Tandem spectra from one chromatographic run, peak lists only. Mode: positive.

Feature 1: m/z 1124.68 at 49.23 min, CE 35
864.39   37
994.55   43
995.60   86
1038.63   72
1065.77   580
1066.59   999
1067.61   75
1096.49   52
1105.66   101
1106.57   309

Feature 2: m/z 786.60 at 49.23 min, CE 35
317.52   208
372.35   146
477.51   60
503.51   117
504.38   579
506.49   55
518.43   157
520.43   140
522.17   999
554.15   650
601.62   50
602.81   120
645.27   831
726.65   90

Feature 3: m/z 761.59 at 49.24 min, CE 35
263.14   226
335.19   356
376.05   251
392.99   286
420.13   413
496.47   450
497.34   326
504.65   947
505.51   872
506.38   377
522.17   302
543.41   358
571.99   350
577.55   269
620.36   999
650.60   216
663.40   525
681.61   442

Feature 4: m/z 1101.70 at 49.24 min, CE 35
339.15   106
372.23   34
391.23   36
485.21   195
486.38   89
504.22   78
514.31   34
607.18   136
647.28   328
665.24   999
745.23   42
834.37   35
891.26   84
892.27   48
988.35   43
1043.40   161
1073.44   39
1083.46   306

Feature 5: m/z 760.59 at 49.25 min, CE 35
385.51   167
459.62   91
468.96   86
476.64   399
478.18   466
490.34   91
496.42   877
504.31   999
506.77   109
522.34   82
524.06   271
577.49   195
618.43   554
619.34   366
717.45   136
723.37   95
742.53   274
743.57   145

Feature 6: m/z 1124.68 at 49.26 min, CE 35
863.38   33
864.41   38
994.54   53
995.53   79
1037.57   37
1038.54   52
1065.53   625
1066.57   999
1067.63   56
1096.59   45
1105.58   160
1106.55   283

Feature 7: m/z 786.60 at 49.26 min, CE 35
388.56   39
449.40   60
502.07   41
503.20   112
504.34   999
505.26   66
518.20   94
522.21   661
523.22   104
530.88   56
538.66   56
600.62   81
603.10   41
619.69   74
629.41   58
644.31   142
645.27   36
655.55   81

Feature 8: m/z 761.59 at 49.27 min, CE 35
307.39   117
340.36   192
421.53   107
446.40   141
458.13   101
478.46   739
496.58   178
502.32   112
504.20   270
505.43   999
507.12   117
517.55   101
522.36   176
561.26   226
663.36   219
682.58   173
718.05   101
743.36   107

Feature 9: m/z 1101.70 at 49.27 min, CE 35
339.16   61
485.24   180
486.20   55
496.31   43
504.29   33
514.18   37
607.22   115
647.27   305
665.19   999
745.35   42
873.30   34
891.31   63
892.29   39
970.30   38
988.41   36
1043.36   140
1083.50   252

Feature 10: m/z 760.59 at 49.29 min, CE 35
313.02   82
338.87   116
373.32   89
419.46   102
470.25   77
476.80   232
478.38   725
491.46   102
496.23   999
504.40   661
522.42   197
575.57   68
577.44   337
606.23   102
618.55   285
619.50   816
655.64   287
743.08   82

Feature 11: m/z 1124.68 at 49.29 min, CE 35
863.50   39
864.47   37
994.49   61
995.49   78
1038.49   55
1065.54   660
1066.54   999
1067.48   78
1096.57   34
1105.56   172
1106.59   252

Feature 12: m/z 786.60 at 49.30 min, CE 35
269.98   97
412.43   77
463.38   189
465.62   103
476.37   290
504.19   999
506.41   110
518.94   97
520.18   432
522.75   580
527.91   157
532.58   77
579.95   84
645.31   149
717.54   456

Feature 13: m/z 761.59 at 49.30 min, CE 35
282.30   236
349.29   610
387.05   274
389.25   257
426.31   237
463.15   321
478.07   277
480.28   219
497.33   799
504.25   999
505.41   512
524.49   220
578.64   393
589.07   301
605.07   357
663.50   490
687.49   375
743.42   549

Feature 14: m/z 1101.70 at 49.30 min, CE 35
339.16   65
357.19   32
485.26   185
486.14   82
504.23   42
514.26   37
598.39   33
607.23   87
647.23   302
665.34   999
891.39   67
892.33   31
1043.36   163
1083.56   261

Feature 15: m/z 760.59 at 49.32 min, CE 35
267.14   67
335.16   127
417.10   77
421.14   30
426.29   52
476.40   325
478.32   260
496.50   30
504.13   999
506.45   146
575.14   78
577.43   74
611.08   94
618.45   187
619.66   157
631.76   36

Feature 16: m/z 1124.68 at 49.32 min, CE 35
864.50   35
995.49   79
1038.55   68
1065.75   265
1066.56   999
1067.61   80
1096.59   41
1106.08   112
1106.68   223

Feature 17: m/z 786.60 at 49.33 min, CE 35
445.38   88
446.97   121
504.22   999
505.39   121
506.41   386
522.20   516
523.37   131
529.65   133
553.68   238
558.43   93
578.18   97
603.55   319
644.31   196
645.43   144
672.44   167
698.74   104
742.06   85
767.85   78

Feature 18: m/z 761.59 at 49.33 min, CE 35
234.23   279
339.86   123
382.71   222
445.06   132
476.47   401
477.61   231
478.41   268
496.31   999
497.33   183
504.48   870
505.49   941
506.34   306
507.49   198
513.42   170
522.40   151
578.13   201
578.78   156
632.69   217

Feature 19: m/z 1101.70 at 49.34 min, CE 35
339.20   55
391.26   34
485.22   156
486.31   71
496.40   32
504.16   44
607.29   120
632.19   40
647.33   281
665.17   999
745.25   30
891.39   51
892.38   39
970.41   50
1043.24   172
1083.62   253

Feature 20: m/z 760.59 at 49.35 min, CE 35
239.14   184
419.29   65
426.30   57
455.25   72
476.37   135
478.44   302
496.40   559
497.11   60
504.51   999
522.16   53
524.45   49
548.74   42
563.17   49
604.53   499
605.65   129
618.19   154
619.41   281
669.18   76

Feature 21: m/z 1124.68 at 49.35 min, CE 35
864.49   33
994.49   38
995.53   85
1038.63   60
1065.54   424
1066.53   999
1067.56   56
1096.61   33
1105.58   96
1106.59   273

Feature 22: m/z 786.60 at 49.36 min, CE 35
293.51   74
319.51   117
387.56   66
503.52   364
504.47   999
522.10   381
529.31   87
602.41   124
603.45   239
625.64   66
632.35   146
645.84   84
670.74   74
674.38   165
687.56   228
733.69   130
739.45   108
747.28   154

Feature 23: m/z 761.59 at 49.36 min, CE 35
385.68   321
409.54   214
445.03   519
476.46   244
478.17   999
479.27   431
496.45   343
497.36   594
504.23   657
505.32   315
507.48   444
523.21   416
576.31   241
578.67   472
620.41   402
633.29   229
662.82   402
720.44   422

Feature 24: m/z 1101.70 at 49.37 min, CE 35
339.16   70
372.21   39
485.24   166
486.21   62
496.43   38
504.16   41
536.26   38
598.23   49
607.19   86
632.19   37
647.28   328
665.19   999
891.35   76
892.26   77
970.38   51
988.36   47
1043.24   170
1083.53   285

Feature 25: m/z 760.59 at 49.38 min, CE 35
378.55   109
415.19   92
419.34   210
433.35   92
468.00   197
476.44   270
478.33   468
496.42   405
498.09   176
504.24   999
506.20   149
524.85   156
577.44   715
610.59   135
619.65   582
726.19   206
733.27   155
744.00   98

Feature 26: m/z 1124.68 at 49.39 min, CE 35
864.44   30
994.56   36
995.52   92
1038.59   44
1065.54   411
1066.57   999
1067.60   78
1105.72   121
1106.62   205

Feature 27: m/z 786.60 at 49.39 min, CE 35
277.14   123
378.49   207
388.74   157
480.39   154
491.18   57
502.19   224
503.99   999
504.71   629
505.38   372
506.39   50
522.16   373
532.20   89
611.50   79
645.36   499
646.85   243
655.59   73
657.11   61
727.37   156

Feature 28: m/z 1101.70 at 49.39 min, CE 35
339.09   59
372.29   35
391.28   41
485.33   203
486.35   73
496.30   41
504.10   35
536.35   35
607.33   109
632.20   33
647.20   241
665.20   999
891.44   66
892.32   37
970.14   38
988.48   38
1043.27   121
1083.59   263

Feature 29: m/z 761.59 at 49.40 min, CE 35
323.23   230
329.60   379
476.31   397
478.31   924
479.45   824
496.42   706
497.53   303
504.47   999
505.47   753
525.63   329
552.31   192
577.34   384
578.36   534
619.50   254
662.94   513
663.78   243
702.38   225
744.24   174

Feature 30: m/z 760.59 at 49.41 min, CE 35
308.93   56
422.08   163
457.28   85
469.28   85
476.43   150
478.46   480
496.11   577
504.36   999
506.28   128
531.54   141
577.38   51
601.99   173
618.49   335
619.39   187
631.04   51
742.50   81

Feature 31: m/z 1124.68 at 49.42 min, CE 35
863.39   31
994.56   51
995.52   75
1037.49   39
1038.54   63
1065.53   567
1066.57   999
1067.52   63
1096.58   32
1105.55   134
1106.55   251

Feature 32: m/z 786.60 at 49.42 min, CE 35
381.25   211
492.44   147
495.45   219
504.33   999
517.52   109
522.41   812
523.35   136
597.37   239
603.01   252
603.62   536
645.22   117
655.76   97
688.56   163
723.60   155
743.05   83
746.48   90
749.87   166
758.23   224

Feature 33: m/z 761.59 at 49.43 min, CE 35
419.21   173
426.53   116
427.48   161
445.33   174
456.07   285
496.26   300
497.01   951
497.64   196
504.19   233
505.47   999
506.27   231
539.33   154
575.43   233
584.96   122
620.60   398
663.43   224
691.71   245
743.22   168

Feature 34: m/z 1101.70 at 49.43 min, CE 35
339.35   55
485.27   239
486.30   73
496.48   32
504.26   65
514.19   33
536.07   30
607.32   97
637.29   41
647.33   282
665.29   999
891.35   52
892.43   44
970.24   36
1043.38   161
1083.48   324

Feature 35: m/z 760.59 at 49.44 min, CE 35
268.00   81
442.67   136
476.43   79
478.50   860
494.44   88
496.38   528
504.51   999
506.49   237
514.11   150
522.47   96
550.38   154
575.50   212
577.13   93
577.87   75
619.10   574
647.41   246
717.72   92
733.38   127

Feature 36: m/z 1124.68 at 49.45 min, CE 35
994.51   54
995.50   76
1038.58   49
1065.54   515
1066.56   999
1067.64   53
1096.57   33
1105.55   113
1106.58   266

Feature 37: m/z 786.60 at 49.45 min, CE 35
290.23   59
307.51   41
331.24   82
445.40   166
447.43   110
503.27   56
504.35   999
505.36   39
521.51   295
522.33   266
523.30   86
531.33   43
560.55   43
603.39   169
673.07   61
726.34   57
750.56   85
767.30   65

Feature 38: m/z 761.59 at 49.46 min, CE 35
287.03   141
329.25   161
423.34   194
477.61   553
479.26   435
496.42   341
497.36   617
499.20   135
504.45   430
505.39   304
507.19   129
524.41   579
525.06   155
578.12   999
663.56   138
706.49   160
733.63   154
743.46   148

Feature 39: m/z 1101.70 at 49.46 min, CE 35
339.18   52
485.24   183
486.25   75
496.55   43
504.18   37
514.36   31
607.30   91
619.38   31
632.32   34
647.29   272
665.18   999
891.32   65
892.24   43
970.35   55
988.32   38
1043.52   138
1083.58   200

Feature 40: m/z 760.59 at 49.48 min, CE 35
287.13   111
337.55   240
424.03   476
445.16   145
457.45   145
476.44   479
478.56   452
496.35   794
504.33   584
517.46   162
522.36   274
523.31   128
553.37   687
575.17   137
604.69   163
618.57   999
619.42   683
671.43   138

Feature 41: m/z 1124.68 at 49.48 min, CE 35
863.44   36
864.42   38
994.59   72
995.58   82
1037.62   43
1038.60   65
1065.59   795
1066.56   999
1067.60   55
1096.51   40
1105.57   167
1106.56   285

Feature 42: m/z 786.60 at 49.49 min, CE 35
250.26   47
504.31   999
505.05   41
513.25   62
520.48   32
521.65   97
522.54   213
523.39   103
602.62   81
603.22   164
628.37   89
645.55   135
685.20   112
768.42   167
769.25   56

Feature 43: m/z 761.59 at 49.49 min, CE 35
297.05   233
342.08   219
385.44   291
425.16   184
457.41   258
479.22   281
496.51   449
497.53   676
504.55   273
505.46   999
523.23   508
524.46   688
525.62   170
571.17   243
605.51   156
607.75   185
663.20   407
668.50   193

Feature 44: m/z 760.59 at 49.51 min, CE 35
280.83   119
284.28   104
419.23   157
421.34   47
457.44   77
478.44   314
496.30   662
504.31   999
506.31   175
575.02   57
575.62   77
577.46   127
611.52   131
618.48   153
619.29   53
631.62   57
634.33   54
670.54   80

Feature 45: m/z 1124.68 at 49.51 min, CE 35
864.53   34
994.53   50
995.50   81
1038.56   55
1065.57   513
1066.55   999
1067.52   73
1096.64   31
1105.54   121
1106.54   252

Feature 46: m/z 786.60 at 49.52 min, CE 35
271.09   30
381.07   143
477.28   43
478.59   66
504.42   999
505.39   129
521.22   87
522.30   575
644.56   37
655.75   61
698.43   48
713.81   37
722.92   44
724.06   43
750.42   108

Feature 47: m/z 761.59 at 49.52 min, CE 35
346.92   439
355.14   388
446.44   491
447.49   170
451.51   135
477.40   202
479.45   344
496.28   622
497.38   982
504.91   999
505.76   142
523.27   136
525.39   161
578.35   304
620.48   336
663.49   177
731.30   303
743.62   261

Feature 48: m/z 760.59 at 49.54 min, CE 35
282.30   74
343.41   92
411.14   123
420.41   180
476.47   249
478.34   613
496.28   745
504.33   999
506.34   675
522.33   366
524.45   227
559.73   102
618.47   350
619.59   380
662.46   179
670.72   70
671.36   114
742.18   88

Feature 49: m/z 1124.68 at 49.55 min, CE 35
864.43   39
994.50   33
995.53   93
1038.55   68
1065.74   290
1066.58   999
1067.67   97
1096.47   35
1105.50   37
1106.54   298

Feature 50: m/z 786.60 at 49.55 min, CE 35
268.21   66
328.01   49
387.33   41
502.42   196
504.39   999
505.43   192
522.18   449
523.45   43
529.72   40
532.49   81
539.90   79
553.32   97
583.01   47
601.85   107
603.43   206
611.72   41
727.64   50
768.45   125

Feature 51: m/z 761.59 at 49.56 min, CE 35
384.85   156
389.41   192
477.39   162
478.39   421
479.67   317
485.30   301
496.25   505
497.33   946
504.45   330
505.35   999
506.59   220
507.39   419
523.59   180
524.45   424
577.47   173
578.42   178
663.69   200
687.28   196

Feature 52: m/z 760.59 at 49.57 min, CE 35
447.41   66
449.20   110
468.24   63
476.39   273
478.20   599
496.30   841
504.30   999
506.44   163
522.28   152
524.37   316
568.28   92
575.34   61
577.50   337
604.80   83
618.44   135
619.45   374
656.35   86

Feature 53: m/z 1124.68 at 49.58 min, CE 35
864.52   42
995.52   101
1038.56   63
1065.68   368
1066.56   999
1067.52   63
1096.58   31
1105.68   78
1106.57   274

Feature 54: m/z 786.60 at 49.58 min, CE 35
339.40   157
388.19   209
422.03   79
434.52   97
474.25   108
502.46   65
504.34   999
520.09   83
522.00   290
522.66   412
602.44   162
645.57   139
655.46   83
673.12   69
686.54   74
726.57   139
728.70   213
767.80   51

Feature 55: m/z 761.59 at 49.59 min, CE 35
267.01   216
325.33   119
477.82   312
478.44   377
479.26   292
496.28   785
497.28   158
504.50   999
505.40   383
506.16   144
524.31   322
525.68   188
577.51   276
578.55   241
663.42   336
729.39   398
743.08   125
744.52   241

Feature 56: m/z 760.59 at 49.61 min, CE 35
419.24   124
476.20   241
478.10   715
478.73   287
496.27   999
503.05   200
504.27   718
506.70   311
521.84   145
522.59   148
524.18   286
542.39   192
598.60   193
617.66   564
618.45   233
619.50   220
629.93   166
661.70   254

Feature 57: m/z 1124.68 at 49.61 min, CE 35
863.39   31
864.44   34
994.56   56
995.50   77
1037.54   32
1038.51   73
1065.54   532
1066.52   999
1067.59   51
1096.59   34
1105.55   120
1106.56   265

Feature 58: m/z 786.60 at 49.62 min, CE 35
252.21   52
320.04   49
373.23   107
445.38   224
502.15   71
503.08   200
504.44   631
505.37   35
522.29   999
523.49   128
553.60   83
559.43   57
603.15   197
603.76   136
644.52   85
645.95   55
726.52   216
766.94   38

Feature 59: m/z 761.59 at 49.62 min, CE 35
329.08   163
365.36   449
381.15   297
431.22   149
435.40   144
445.43   138
454.95   197
477.28   137
479.25   417
496.28   999
497.28   173
504.44   428
505.51   201
525.43   388
540.05   149
578.25   374
599.52   137
743.70   220

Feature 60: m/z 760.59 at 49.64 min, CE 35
247.12   70
457.22   104
476.25   178
478.22   126
480.34   61
496.24   740
504.39   999
506.20   286
522.34   74
524.44   119
576.64   52
577.56   73
579.43   77
597.49   60
618.34   347
619.66   66
662.34   74
704.28   81

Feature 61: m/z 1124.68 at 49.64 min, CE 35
994.51   31
995.55   86
1038.59   76
1065.63   269
1066.50   999
1067.63   88
1096.54   44
1105.74   62
1106.59   253

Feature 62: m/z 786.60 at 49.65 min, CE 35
448.26   48
502.39   48
504.18   999
505.48   154
522.32   463
574.50   90
580.47   51
601.61   117
602.64   96
603.40   144
607.31   68
644.99   156
654.92   235
669.67   69
727.17   45
736.92   432
743.45   41
772.17   117

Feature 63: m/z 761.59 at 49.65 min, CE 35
309.17   228
347.37   177
367.06   205
419.67   160
422.85   172
478.20   477
479.14   421
496.33   667
504.25   999
505.50   307
522.38   261
523.57   171
525.44   183
578.22   205
627.55   228
663.58   641
743.54   326
744.46   240

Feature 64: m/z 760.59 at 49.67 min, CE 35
445.57   182
455.45   93
476.52   328
478.28   999
491.14   76
496.25   426
504.37   701
522.39   118
551.05   211
617.39   64
618.62   533
619.36   320
704.87   159

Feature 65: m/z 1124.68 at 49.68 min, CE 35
864.46   34
994.48   43
995.51   83
1037.61   31
1038.56   56
1065.55   465
1066.53   999
1067.57   60
1096.53   31
1105.55   101
1106.56   255

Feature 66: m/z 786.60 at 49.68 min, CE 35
267.09   60
446.26   54
503.24   162
504.30   999
505.21   348
522.43   577
553.72   98
569.21   95
601.27   60
603.60   106
607.19   52
612.39   68
643.27   65
645.39   115
695.07   120
726.38   113
737.55   88
769.46   274

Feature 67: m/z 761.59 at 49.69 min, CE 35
259.20   319
385.46   309
452.45   303
463.46   401
476.47   710
478.28   816
479.33   294
496.60   462
504.60   640
505.32   395
522.21   403
523.34   270
524.32   326
525.19   445
620.13   326
663.36   999
733.99   327
743.44   456

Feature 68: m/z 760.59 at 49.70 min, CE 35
295.73   86
408.13   86
430.20   81
476.46   236
478.44   599
479.26   104
486.49   111
496.39   616
504.38   999
527.71   145
577.32   937
617.48   110
618.45   492
619.49   536
731.24   243
732.28   317
742.11   260
746.34   240

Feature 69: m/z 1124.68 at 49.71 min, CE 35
864.44   35
994.54   69
995.50   85
1037.54   38
1038.52   52
1065.55   692
1066.55   999
1067.61   69
1096.60   36
1105.53   153
1106.55   255

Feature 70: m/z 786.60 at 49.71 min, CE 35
476.29   56
503.31   101
504.34   999
505.32   78
506.10   35
512.35   45
522.49   404
523.13   176
602.10   121
610.14   59
645.37   49
658.75   31
671.07   76
672.07   62
728.03   33
767.44   49

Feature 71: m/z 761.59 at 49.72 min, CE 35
301.13   323
321.51   317
477.19   186
478.41   215
479.28   340
496.10   687
497.34   518
504.30   594
505.53   638
506.13   303
507.43   458
522.19   215
524.31   212
525.49   265
549.35   999
603.76   313
607.40   205
663.50   402

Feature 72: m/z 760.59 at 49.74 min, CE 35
214.99   301
478.44   541
486.57   404
496.32   660
502.61   99
504.31   740
506.54   159
524.38   420
549.27   242
562.53   343
575.48   241
577.35   512
618.44   411
619.66   999
643.25   119
655.33   190

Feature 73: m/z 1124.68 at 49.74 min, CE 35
863.41   34
864.45   31
994.55   48
995.55   83
1038.58   60
1065.55   501
1066.53   999
1067.53   82
1105.58   123
1106.58   260

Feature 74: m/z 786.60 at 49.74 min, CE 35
331.87   55
502.54   326
504.38   999
505.59   158
520.29   60
522.44   744
530.46   50
576.42   80
602.22   115
603.50   98
612.66   95
622.20   162
644.12   133
673.08   121
727.46   75
741.53   128
742.30   65
767.71   65

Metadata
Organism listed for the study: Spinacia oleracea
Mass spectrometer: LTQ-FT (Thermo Fisher Scientific)
Sample: organism: Spinacia oleracea; cultivar: Nihon; tissue: leaf; treatment: UV cut film
